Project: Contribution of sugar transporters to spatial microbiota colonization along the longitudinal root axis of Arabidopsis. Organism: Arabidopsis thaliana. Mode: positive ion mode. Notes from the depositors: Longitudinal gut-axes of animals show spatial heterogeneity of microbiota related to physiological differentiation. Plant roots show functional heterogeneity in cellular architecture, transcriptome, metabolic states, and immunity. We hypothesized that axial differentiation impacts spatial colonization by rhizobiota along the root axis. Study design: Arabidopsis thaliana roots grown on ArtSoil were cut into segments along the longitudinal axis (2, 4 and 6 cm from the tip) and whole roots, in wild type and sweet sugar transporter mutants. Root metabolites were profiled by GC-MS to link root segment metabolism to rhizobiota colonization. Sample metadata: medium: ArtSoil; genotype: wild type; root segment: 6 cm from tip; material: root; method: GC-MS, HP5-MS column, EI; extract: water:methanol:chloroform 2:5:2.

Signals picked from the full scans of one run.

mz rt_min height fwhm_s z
135.002 8.53 1.5e5 1 -
204.106 8.53 1.2e5 1 -
203.099 8.53 1.2e5 1 -
89.044 8.53 1.0e5 1 1
129.077 8.53 8.7e4 1 -
192.009 8.53 7.9e4 1 -
180.962 8.53 7.8e4 1 1
221.093 8.53 7.7e4 1 1
217.115 8.53 5.7e4 1 -
119.002 8.53 5.4e4 1 -
102.970 8.53 4.4e4 1 -
101.044 8.53 4.1e4 1 1
77.019 8.53 4.0e4 1 -
163.067 8.53 3.7e4 1 1
150.056 8.53 3.6e4 1 -
177.001 8.53 3.3e4 1 -
103.002 8.53 3.1e4 1 -
177.080 8.53 2.8e4 1 1
182.974 8.53 2.8e4 2 1
132.040 8.53 2.7e4 1 -
213.007 8.53 2.7e4 1 -
293.152 8.53 2.6e4 1 1
175.067 8.53 2.3e4 1 1
105.019 8.53 2.2e4 1 -
190.030 8.53 2.1e4 1 -
299.085 8.53 8.2e6 2 -
300.084 8.53 3.1e6 1 -
314.107 8.53 2.2e6 1 1
283.051 8.53 8.2e5 1 1
207.041 8.53 5.2e5 1 -
225.061 8.53 4.7e5 1 1
191.009 8.53 4.2e5 1 -
192.997 8.53 3.4e5 1 -
211.009 8.53 3.4e5 1 -
151.039 8.53 2.0e5 1 1
115.007 8.53 1.1e5 1 1
208.041 8.53 1.1e5 1 -
227.046 8.53 1.1e5 1 -
189.030 8.53 1.0e5 1 -
209.033 8.53 1.0e5 1 -
298.074 8.53 8.0e4 1 -
269.034 8.53 7.8e4 1 1
195.003 8.53 6.5e4 1 1
267.018 8.53 6.5e4 1 1
193.997 8.53 6.1e4 1 -
136.982 8.53 4.9e4 1 -
212.009 8.53 4.8e4 1 -
255.016 8.53 4.1e4 1 1
120.990 8.53 4.1e4 1 -
253.002 8.53 3.9e4 1 1
61.014 8.53 3.8e4 1 -
164.975 8.53 3.4e4 1 -
178.984 8.53 3.1e4 1 -
313.098 8.53 3.1e4 1 -
72.041 8.53 3.0e4 1 -
162.976 8.53 2.4e4 1 -
104.984 8.53 2.3e4 1 -
180.053 8.70 2.2e4 2 1
174.119 8.89 7.1e4 1 1
147.071 8.91 3.0e5 2 1
73.049 8.91 8.9e4 2 1
149.061 8.91 3.6e4 2 -
247.091 8.91 2.5e4 1 -
341.031 8.97 3.1e5 1 1
429.105 8.97 1.6e5 1 1
73.049 8.97 1.5e5 2 1
324.998 8.97 7.8e4 1 1
140.037 9.01 1.2e5 1 1
151.065 9.01 6.8e4 1 1
200.078 9.01 5.3e4 1 1
82.068 9.01 4.4e4 1 -
77.024 9.01 4.4e4 2 -
281.139 9.01 2.6e4 1 1
134.048 9.01 2.3e4 2 -
184.046 9.01 2.2e4 2 1
245.075 9.25 3.2e4 1 1
73.050 9.38 5.9e4 2 -
117.041 9.38 5.3e4 1 1
215.155 9.38 4.3e4 1 1
97.105 9.38 8.9e4 2 1
127.117 9.38 8.2e4 1 1
145.128 9.38 6.4e4 1 1
115.116 9.38 4.8e4 1 1
69.072 9.38 4.6e4 2 1
109.105 9.38 2.3e4 1 -
129.132 9.38 2.1e4 1 1
204.131 9.48 2.9e5 1 1
73.049 9.48 1.8e5 2 1
218.111 9.48 1.5e5 1 1
188.099 9.48 4.4e4 1 -
100.061 9.48 3.2e4 1 1
116.057 9.48 2.7e4 2 -
278.153 9.48 2.2e4 1 1
73.050 9.77 2.0e5 2 1
219.122 9.77 1.0e5 1 1
218.143 9.77 8.7e4 1 -
291.162 9.77 5.1e4 1 -
117.077 9.77 3.9e4 2 1
101.069 9.77 3.6e4 1 1
292.167 9.77 3.4e4 1 -
191.099 9.87 3.4e4 2 1
73.049 9.87 1.0e5 2 1
221.093 9.87 9.9e4 1 1
281.062 9.87 3.4e4 1 1
267.010 9.87 2.4e4 1 1
355.084 9.88 2.1e4 1 1
73.049 10.09 7.1e4 2 -
160.085 10.09 3.3e4 1 1
243.096 10.33 2.3e4 1 1
155.105 10.65 2.5e4 1 1
281.061 10.77 1.8e5 2 1
326.978 10.77 8.6e4 2 1
415.052 10.77 5.8e4 2 1
503.126 10.77 5.2e4 2 1
341.030 10.77 3.5e4 2 1
399.020 10.77 2.4e4 2 1
73.050 10.80 6.5e5 2 1
147.071 10.80 5.2e5 2 1
233.111 10.80 1.5e5 2 1
245.075 10.80 1.1e5 2 1
189.119 10.80 9.8e4 2 -
149.059 10.80 8.1e4 2 -
307.134 10.80 6.8e4 2 1
191.100 10.80 6.4e4 2 -
133.018 10.80 5.9e4 2 -
175.067 10.80 5.2e4 2 1
335.129 10.80 5.0e4 2 1
265.122 10.80 4.8e4 2 1
133.051 10.80 4.7e4 2 -
101.045 10.80 4.3e4 2 1
263.141 10.80 4.1e4 2 1
190.100 10.80 4.0e4 2 -
217.080 10.80 3.5e4 2 1
131.038 10.80 2.8e4 2 1
221.092 10.80 2.4e4 3 1
319.096 10.80 2.0e4 2 1
174.119 10.89 6.9e4 2 1
73.049 10.90 6.5e4 3 -
159.089 10.98 3.4e4 2 1
155.112 10.98 2.5e4 2 1
143.057 10.98 2.4e4 2 1
83.088 10.98 2.4e4 2 1
97.104 10.98 2.2e4 2 1
191.099 11.01 2.8e4 2 1
217.080 11.10 3.3e4 1 -
232.127 11.12 2.7e5 1 1
100.061 11.12 4.5e4 1 -
218.110 11.12 4.4e4 1 1
188.135 11.12 2.4e4 2 -
202.078 11.12 2.1e4 2 1
73.049 11.13 3.8e5 2 1
147.071 11.13 1.6e5 3 1
149.059 11.13 2.2e4 3 1
156.090 11.13 6.2e5 2 1
258.107 11.13 7.3e4 2 1
230.111 11.13 6.2e4 2 1
84.047 11.16 1.1e5 2 1
174.102 11.16 6.4e4 1 1
158.070 11.16 2.7e4 1 1
174.119 11.20 2.6e5 2 1
304.169 11.20 9.7e4 2 1
86.045 11.20 2.5e4 2 1
314.129 11.28 2.4e4 1 1
263.193 11.33 6.4e4 1 1
221.093 11.50 5.8e4 2 1
148.117 11.67 3.4e5 2 1
174.101 11.67 1.6e5 2 1
133.093 11.67 3.8e4 2 1
156.089 11.90 3.0e4 2 -
246.144 12.05 3.8e5 2 1
73.049 12.05 1.8e5 2 1
128.094 12.05 9.8e4 2 -
156.090 12.05 7.0e4 2 1
230.112 12.05 5.8e4 2 1
84.047 12.05 5.4e4 2 1
348.161 12.05 3.0e4 2 1
96.084 12.15 5.4e4 2 -
61.013 12.15 3.3e4 2 -
138.132 12.15 2.3e4 2 1
174.119 12.22 3.0e4 2 1
355.083 12.38 8.2e4 2 1
401.000 12.38 2.1e4 2 1
221.092 12.38 2.1e4 2 1
73.049 12.54 1.9e5 2 -
231.143 12.54 6.6e4 1 1
116.092 12.54 6.2e4 1 -
132.088 12.54 4.5e4 2 -
188.099 12.54 4.3e4 1 -
141.089 12.54 3.9e4 1 -
116.056 12.54 2.4e4 2 -
156.090 12.74 5.3e4 3 -
173.117 12.74 4.0e4 3 1
268.092 12.77 2.1e4 2 1
277.209 12.78 2.1e4 2 1
129.043 12.79 2.2e4 1 -
97.105 12.83 2.1e4 2 1
73.049 12.91 2.4e5 2 1
217.115 12.91 1.6e5 1 1
204.107 12.91 1.5e5 1 1
333.185 12.91 5.2e4 1 1
189.083 12.91 4.8e4 1 1
191.098 12.91 2.7e4 1 1
221.092 12.96 3.2e4 2 1
118.069 13.13 3.3e4 2 -
100.032 13.13 2.2e4 2 -
73.049 13.13 4.1e5 2 -
217.116 13.13 4.0e5 2 1
186.086 13.13 4.0e5 2 1
155.066 13.13 3.9e5 2 1
147.071 13.13 3.3e5 2 1
128.054 13.13 3.2e5 2 -
319.169 13.13 1.6e5 2 1
171.062 13.13 1.4e5 2 1
146.065 13.13 1.4e5 2 -
101.042 13.13 1.3e5 2 -
129.072 13.13 1.0e5 2 -
205.114 13.13 1.0e5 2 1
103.060 13.13 7.3e4 2 -
307.169 13.13 6.9e4 2 1
189.083 13.13 6.7e4 2 1
77.040 13.13 5.9e4 2 -
127.046 13.13 5.1e4 2 -
102.044 13.13 5.0e4 2 -
117.047 13.13 4.8e4 2 -
149.060 13.13 4.4e4 2 -
89.042 13.13 4.4e4 2 -
130.064 13.13 4.1e4 2 -
74.050 13.13 3.6e4 2 -
154.058 13.13 3.5e4 2 -
76.031 13.13 3.2e4 2 -
116.054 13.13 3.1e4 2 -
91.057 13.13 2.7e4 2 1
243.132 13.13 2.5e4 2 1
74.017 13.13 2.2e4 2 -
204.107 13.13 6.2e4 2 -
332.178 13.13 3.9e4 2 -
191.097 13.13 2.7e4 2 1
277.157 13.13 2.6e4 2 -
131.044 13.13 2.3e4 3 1
133.047 13.13 2.3e4 2 -
217.105 13.39 3.1e4 2 1
292.145 13.39 3.0e4 2 1
333.148 13.39 2.5e4 2 1
299.083 13.41 2.1e4 2 1
156.091 13.43 7.0e5 1 1
155.106 13.43 1.7e5 1 -
245.159 13.43 1.3e5 1 1
203.122 13.43 7.5e4 1 -
347.176 13.43 5.4e4 1 1
229.127 13.43 4.5e4 1 -
139.073 13.43 4.1e4 1 -
131.078 13.43 3.5e4 1 -
173.116 13.43 2.9e4 2 -
116.057 13.43 2.9e4 1 -
145.096 13.43 2.3e4 1 -
230.119 13.43 2.1e4 2 -
114.077 13.43 2.0e4 1 -
75.030 13.44 1.7e5 3 -
128.090 13.44 2.9e4 1 -
130.072 13.44 2.1e4 2 -
74.050 13.45 7.4e4 2 -
217.084 13.45 1.7e6 2 -
73.050 13.45 8.8e5 2 -
147.071 13.45 4.7e5 2 1
218.090 13.45 3.4e5 1 -
450.229 13.45 2.4e5 1 1
219.084 13.45 1.5e5 1 -
232.104 13.45 1.3e5 1 1
305.154 13.45 1.1e5 2 1
191.099 13.45 8.5e4 2 1
257.113 13.45 8.4e4 1 1
149.058 13.45 7.8e4 2 -
133.019 13.45 4.9e4 2 -
133.051 13.45 3.6e4 2 -
169.073 13.45 3.5e4 2 1
131.041 13.45 3.4e4 2 -
129.074 13.45 2.7e4 2 -
129.041 13.45 2.7e4 1 -
143.058 13.45 2.6e4 1 -
220.091 13.45 2.0e4 1 -
295.093 13.56 8.5e4 1 1
251.100 13.56 2.0e4 1 1
204.107 13.74 2.8e4 3 1
429.105 13.76 2.7e4 2 1
204.108 13.85 6.0e4 1 1
191.099 13.85 3.6e4 1 1
217.103 13.85 2.4e4 1 -
217.086 13.88 2.9e4 3 -
273.109 13.89 5.5e5 2 1
147.071 13.89 3.3e5 2 1
73.049 13.89 3.3e5 2 1
347.130 13.89 1.7e5 2 1
375.126 13.89 1.4e5 2 1
363.162 13.89 1.1e5 2 1
465.179 13.89 8.1e4 2 1
183.054 13.89 7.5e4 2 1
211.050 13.89 7.4e4 2 1
257.076 13.89 6.4e4 2 1
149.058 13.89 5.8e4 2 -
305.152 13.89 3.4e4 2 1
221.093 13.89 3.1e4 2 -
131.040 13.89 2.4e4 2 1
133.019 13.89 2.1e4 2 -
129.077 13.89 2.1e4 2 -
117.042 13.96 2.4e4 2 1
217.102 13.97 2.1e4 1 -
73.050 14.16 3.2e5 2 1
173.070 14.16 2.0e5 2 1
157.039 14.16 1.2e5 2 -
316.117 14.16 1.2e5 2 1
157.070 14.16 9.9e4 1 -
129.044 14.16 6.0e4 2 -
89.045 14.16 2.1e4 2 1
245.113 14.23 2.6e5 2 1
217.114 14.23 4.3e4 2 1
221.093 14.27 3.5e4 2 1
204.107 14.28 2.1e4 1 -
228.117 14.30 6.5e4 2 1
129.062 14.30 4.2e4 2 -
213.092 14.30 3.2e4 2 1
173.070 14.37 3.1e4 2 1
157.039 14.38 2.1e4 2 -
307.170 14.41 2.9e4 2 1
103.061 14.41 2.2e4 2 1
217.116 14.41 7.2e4 2 1
275.124 14.46 3.3e4 2 1
205.115 14.46 3.0e4 2 1
292.146 14.46 2.7e4 2 1
247.127 14.46 2.0e4 2 1
217.115 14.46 5.9e4 3 1
129.074 14.46 2.3e4 2 -
157.074 14.46 2.2e4 2 -
319.170 14.47 2.1e4 2 1
73.050 14.47 3.3e5 2 -
331.170 14.47 1.8e5 1 1
431.196 14.47 6.0e4 1 1
446.220 14.47 5.3e4 1 1
189.097 14.47 3.3e4 1 -
243.107 14.47 3.2e4 2 1
74.050 14.47 3.1e4 2 -
188.102 14.47 3.1e4 1 -
259.127 14.47 2.6e4 2 -
261.139 14.47 2.4e4 2 1
316.145 14.47 2.2e4 1 -
187.115 14.47 3.4e4 1 -
201.098 14.47 2.1e4 1 -
307.169 14.49 2.2e4 2 1
518.263 14.51 3.6e4 2 1
129.077 14.55 2.4e4 2 -
191.099 14.55 5.7e4 2 1
204.108 14.56 1.2e5 3 1
295.130 14.57 3.0e4 2 1
149.061 14.62 4.3e4 2 -
73.050 14.63 4.1e5 2 1
319.171 14.63 4.0e5 2 1
147.072 14.63 3.2e5 2 1
205.115 14.63 1.6e5 2 1
217.116 14.63 1.2e5 2 1
160.085 14.63 1.0e5 2 1
157.074 14.63 9.4e4 2 1
129.077 14.63 6.9e4 2 -
117.041 14.63 4.7e4 2 1
229.116 14.63 3.5e4 2 1
189.084 14.63 2.9e4 2 1
103.061 14.63 2.5e4 2 1
89.045 14.63 2.3e4 2 1
191.099 14.64 2.2e4 4 1
217.111 14.71 3.0e4 1 -
204.107 14.71 2.4e4 2 -
117.041 14.75 2.2e4 2 1
319.171 14.78 6.2e4 2 1
205.115 14.78 2.7e4 2 1
332.143 14.97 3.6e4 1 -
149.058 14.98 3.0e4 2 -
73.049 14.98 2.8e5 2 1
147.071 14.98 1.9e5 3 -
217.113 14.98 1.1e5 2 -
191.099 14.98 6.9e4 1 1
204.107 14.98 5.5e4 2 -
218.120 14.98 5.1e4 1 -
129.076 14.98 4.3e4 2 -
103.061 14.98 3.8e4 1 1
291.137 14.98 2.8e4 1 1
451.235 14.98 2.7e4 1 1
435.203 14.98 2.5e4 1 1
243.126 14.98 2.3e4 1 -
204.107 15.22 1.3e5 1 1
73.049 15.22 9.5e4 2 1
191.099 15.22 8.2e4 1 1
217.114 15.22 3.3e4 2 1
293.203 15.31 2.5e4 2 1
73.049 15.42 1.8e5 2 1
292.145 15.42 1.3e5 2 1
217.115 15.42 7.3e4 2 1
319.170 15.42 6.8e4 2 1
305.153 15.42 4.5e4 2 1
333.151 15.42 3.9e4 2 1
205.115 15.42 3.5e4 2 1
221.092 15.46 2.8e4 2 1
77.026 15.51 2.7e4 2 -
